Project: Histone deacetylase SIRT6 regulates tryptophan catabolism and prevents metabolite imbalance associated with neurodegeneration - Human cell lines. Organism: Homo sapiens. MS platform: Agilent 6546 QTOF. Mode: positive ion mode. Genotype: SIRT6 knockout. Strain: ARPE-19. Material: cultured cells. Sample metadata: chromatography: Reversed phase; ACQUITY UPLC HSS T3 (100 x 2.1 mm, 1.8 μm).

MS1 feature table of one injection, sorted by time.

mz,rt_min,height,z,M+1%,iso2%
872.785,8.16,8.5e4,-,-,-
952.082,8.16,8.4e4,-,-,-
776.106,8.16,7.9e4,-,-,-
952.127,8.16,7.7e4,-,-,-
748.353,8.16,7.2e4,-,-,-
997.421,8.16,6.0e4,1,39,-
997.371,8.16,5.7e4,1,40,-
775.847,8.16,5.7e4,3,99,-
910.993,8.16,5.3e4,-,-,-
806.033,8.16,4.8e4,2,55,-
952.355,8.16,4.4e4,1,45,-
911.036,8.16,4.1e4,-,-,-
748.496,8.16,4.1e4,-,-,-
722.617,8.16,3.8e4,-,-,-
873.161,8.16,3.5e4,2,72,-
838.793,8.16,3.1e4,-,-,-
951.900,8.16,2.9e4,-,-,-
997.703,8.16,2.8e4,-,-,-
911.124,8.16,2.7e4,-,-,-
998.508,8.16,2.6e4,-,-,-
872.617,8.16,2.6e4,2,162,-
838.355,8.16,2.5e4,-,-,-
838.314,8.16,2.5e4,-,-,-
874.743,8.16,2.3e4,-,-,-
722.409,8.16,2.3e4,-,-,-
806.148,8.16,2.2e4,2,146,-
874.614,8.16,2.1e4,-,-,-
698.530,8.16,2.1e4,-,-,-
698.563,8.16,2.0e4,-,-,-
776.032,8.19,1.1e5,-,-,-
910.775,8.19,1.0e5,-,-,-
805.880,8.19,1.0e5,1,17,-
910.862,8.19,9.9e4,-,-,-
872.910,8.19,9.7e4,-,-,-
805.725,8.19,9.6e4,1,39,-
910.906,8.19,7.8e4,1,32,-
748.281,8.19,6.8e4,-,-,-
722.513,8.19,4.1e4,-,-,-
776.254,8.19,3.1e4,-,-,-
776.291,8.19,2.4e4,-,-,-
776.772,8.19,2.2e4,-,-,-
805.802,8.21,1.2e5,1,20,-
838.034,8.21,1.2e5,-,-,-
805.841,8.21,1.1e5,-,-,-
805.764,8.21,1.1e5,1,27,-
910.731,8.21,9.8e4,1,31,18
910.819,8.21,9.6e4,1,36,14
910.689,8.21,8.3e4,-,-,-
325.121,8.21,7.9e4,-,-,-
775.884,8.21,7.2e4,1,33,-
872.743,8.21,7.1e4,-,-,-
910.642,8.21,7.0e4,1,38,31
952.306,8.21,6.6e4,-,-,-
805.648,8.21,6.4e4,1,51,-
951.992,8.21,6.0e4,1,34,-
997.512,8.21,5.3e4,1,44,-
997.562,8.21,5.2e4,-,-,-
997.467,8.21,5.2e4,1,38,-
748.460,8.21,5.2e4,-,-,-
838.234,8.21,4.9e4,-,-,-
776.218,8.21,4.6e4,-,-,-
748.174,8.21,4.2e4,-,-,-
775.810,8.21,3.9e4,3,179,-
997.276,8.21,3.9e4,3,118,-
748.531,8.21,3.4e4,-,-,-
953.218,8.21,2.6e4,-,-,-
776.698,8.21,2.3e4,-,-,-
263.085,8.21,2.3e4,-,-,-
698.597,8.21,2.0e4,-,-,-
952.491,8.21,1.9e4,2,104,-
865.749,8.21,1.9e4,-,-,-
837.994,8.23,1.2e5,1,26,-
838.074,8.23,1.0e5,1,20,-
775.995,8.23,1.0e5,1,17,-
837.913,8.23,1.0e5,-,-,-
776.069,8.23,9.6e4,-,-,-
775.921,8.23,8.9e4,-,-,-
837.873,8.23,8.2e4,1,43,-
838.154,8.23,7.8e4,-,-,-
873.035,8.23,7.6e4,-,-,-
805.957,8.23,7.6e4,-,-,-
910.949,8.23,7.3e4,1,28,-
748.389,8.23,7.1e4,-,-,-
748.246,8.23,6.7e4,-,-,-
952.037,8.23,6.6e4,1,34,-
838.194,8.23,6.2e4,-,-,-
837.834,8.23,6.1e4,1,54,-
748.424,8.23,5.8e4,-,-,-
748.210,8.23,5.4e4,-,-,-
805.610,8.23,4.2e4,2,68,-
838.274,8.23,3.6e4,-,-,-
873.784,8.23,3.2e4,1,45,-
722.651,8.23,3.1e4,-,-,-
722.686,8.23,3.0e4,-,-,-
776.847,8.23,2.8e4,-,-,-
837.752,8.23,2.7e4,-,-,-
953.126,8.23,2.7e4,-,-,-
776.809,8.23,2.6e4,-,-,-
805.571,8.23,2.5e4,2,143,-
838.753,8.23,2.4e4,1,82,-
865.892,8.23,2.4e4,-,-,-
839.792,8.23,2.2e4,-,-,-
698.463,8.23,2.2e4,-,-,-
698.497,8.23,2.1e4,-,-,-
806.493,8.23,2.0e4,1,77,-
874.658,8.23,1.9e4,-,-,-
226.104,8.25,1.1e5,-,-,-
838.114,8.25,8.9e4,-,-,-
748.317,8.25,7.7e4,-,-,-
910.601,8.25,5.2e4,-,-,-
837.793,8.25,4.6e4,-,-,-
911.080,8.25,3.3e4,-,-,-
748.138,8.25,2.8e4,1,58,-
838.713,8.25,2.5e4,-,-,-
873.201,8.25,2.4e4,2,113,-
722.720,8.25,2.2e4,-,-,-
775.772,8.25,2.2e4,-,-,-
776.958,8.25,2.1e4,-,-,-
807.416,8.25,1.9e4,-,-,-
698.430,8.25,1.9e4,-,-,-
951.946,8.27,4.3e4,2,64,-
722.444,8.27,3.3e4,-,-,-
806.840,8.27,2.2e4,-,-,-
910.514,8.29,2.2e4,-,-,-
186.112,8.31,6.8e4,-,-,-
281.135,8.31,2.0e4,-,-,-
866.321,8.31,1.9e4,-,-,-
157.085,8.33,5.0e4,-,-,-
307.114,8.33,2.7e4,-,-,-
642.188,8.35,1.2e5,1,34,-
275.074,8.35,1.2e5,-,-,-
253.092,8.35,7.1e4,-,-,-
374.170,8.35,4.9e4,1,25,-
160.042,8.35,4.5e4,-,-,-
573.203,8.35,3.8e4,-,-,-
483.153,8.35,2.8e4,-,-,-
396.152,8.35,2.1e4,-,-,-
272.185,8.37,7.0e4,-,-,-
394.196,8.37,5.5e4,-,-,-
182.985,8.37,2.2e4,-,-,-
183.086,8.37,2.0e4,-,-,-
151.035,8.37,1.9e4,-,-,-
165.088,8.39,5.9e4,-,-,-
143.106,8.39,4.4e4,-,-,-
185.115,8.39,3.3e4,-,-,-
116.107,8.41,1.2e5,-,-,-
90.976,8.41,7.6e4,-,-,-
204.105,8.41,6.0e4,-,-,-
265.104,8.41,5.1e4,-,-,-
150.127,8.41,3.1e4,-,-,-
86.096,8.41,2.1e4,-,-,-
273.166,8.44,1.3e5,1,15,-
239.236,8.44,2.0e4,-,-,-
194.117,8.44,1.8e4,-,-,-
481.173,8.46,6.5e4,-,-,-
217.154,8.46,6.0e4,-,-,-
251.185,8.46,2.8e4,-,-,-
162.112,8.46,2.3e4,-,-,-
257.247,8.46,2.0e4,-,-,-
515.168,8.50,7.2e4,1,28,-
80.948,8.50,3.8e4,-,-,-
868.235,8.50,3.5e4,3,89,-
280.960,8.50,2.8e4,-,-,-
125.986,8.50,2.2e4,-,-,-
208.096,8.52,1.4e5,-,-,-
424.172,8.52,5.7e4,-,-,-
156.042,8.52,3.9e4,-,-,-
868.075,8.52,2.9e4,3,118,-
104.107,8.52,2.0e4,-,-,-
101.071,8.52,2.0e4,-,-,-
72.080,8.52,1.9e4,-,-,-
868.175,8.54,2.0e4,1,80,-
828.803,8.54,1.9e4,-,-,-
223.093,8.56,5.0e4,-,-,-
138.054,8.56,4.1e4,-,-,-
792.682,8.56,1.9e4,-,-,-
172.042,8.58,1.1e5,-,-,-
339.100,8.58,6.4e4,-,-,-
229.141,8.58,5.2e4,-,-,-
353.090,8.58,3.9e4,-,-,-
448.186,8.60,8.7e4,1,22,-
285.130,8.60,5.5e4,-,-,-
220.096,8.60,5.5e4,-,-,-
311.145,8.60,3.7e4,-,-,-
430.199,8.60,3.4e4,-,-,-
281.135,8.60,3.2e4,-,-,-
542.307,8.60,2.5e4,-,-,-
83.060,8.60,1.9e4,-,-,-
377.044,8.62,1.2e5,1,22,-
260.089,8.62,6.3e4,-,-,-
399.026,8.62,5.5e4,-,-,-
352.132,8.62,3.4e4,-,-,-
393.018,8.62,3.1e4,-,-,-
241.104,8.64,4.6e4,-,-,-
267.120,8.64,2.6e4,-,-,-
683.216,8.67,1.5e5,1,36,-
661.234,8.67,7.9e4,-,-,-
160.042,8.67,7.6e4,-,-,-
357.087,8.69,1.0e5,-,-,-
210.112,8.69,4.1e4,-,-,-
